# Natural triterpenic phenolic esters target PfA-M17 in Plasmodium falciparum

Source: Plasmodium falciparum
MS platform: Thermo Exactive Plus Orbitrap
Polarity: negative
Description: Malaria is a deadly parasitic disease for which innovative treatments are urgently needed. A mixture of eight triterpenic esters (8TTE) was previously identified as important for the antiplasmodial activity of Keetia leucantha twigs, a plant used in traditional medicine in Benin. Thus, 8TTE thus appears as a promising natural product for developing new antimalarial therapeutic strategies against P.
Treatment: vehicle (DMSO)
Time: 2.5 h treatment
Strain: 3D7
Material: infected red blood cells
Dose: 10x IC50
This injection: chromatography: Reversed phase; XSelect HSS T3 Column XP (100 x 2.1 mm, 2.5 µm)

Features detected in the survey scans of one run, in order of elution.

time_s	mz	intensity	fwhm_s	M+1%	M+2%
1160	329.208	8.6e5	6	-	-
1160	311.198	8.2e5	5	-	-
1160	293.223	7.9e5	6	-	-
1160	583.468	7.5e5	6	-	-
1160	561.390	6.6e5	4	-	-
1160	440.301	6.0e5	6	-	-
1160	303.197	5.8e5	4	-	-
1160	512.358	5.4e5	5	-	-
1160	481.364	5.4e5	4	-	-
1161	559.374	2.0e6	3	38	-
1161	442.316	1.3e6	7	30	-
1161	583.432	9.6e5	8	-	-
1161	470.395	8.9e5	6	-	-
1161	348.200	6.8e5	5	-	-
1161	471.343	6.6e5	6	-	-
1161	276.160	5.3e6	4	15	-
1161	537.390	2.3e6	7	30	-
1161	509.395	1.1e6	4	-	-
1161	302.233	6.0e5	9	-	-
1161	409.306	6.0e5	6	-	-
1161	413.338	6.0e5	7	-	-
1161	314.188	5.9e5	9	-	-
1162	266.212	3.7e6	5	18	-
1162	389.257	1.7e6	6	21	29
1162	524.406	1.6e6	4	26	-
1162	543.401	9.4e5	4	-	-
1162	350.280	7.0e5	7	-	-
1162	395.327	5.6e5	7	-	-
1162	302.189	1.8e6	3	26	34
1162	328.248	1.8e6	5	20	-
1162	425.265	1.7e6	5	23	-
1162	388.270	9.1e5	6	-	-
1162	255.179	6.7e5	6	-	-
1162	429.324	5.7e5	3	-	-
1162	409.343	5.7e5	12	-	-
1163	290.197	2.2e6	22	17	27
1163	450.346	2.0e6	3	-	-
1163	474.390	1.5e6	6	27	-
1163	336.194	1.5e6	4	-	-
1163	349.225	1.4e6	10	-	-
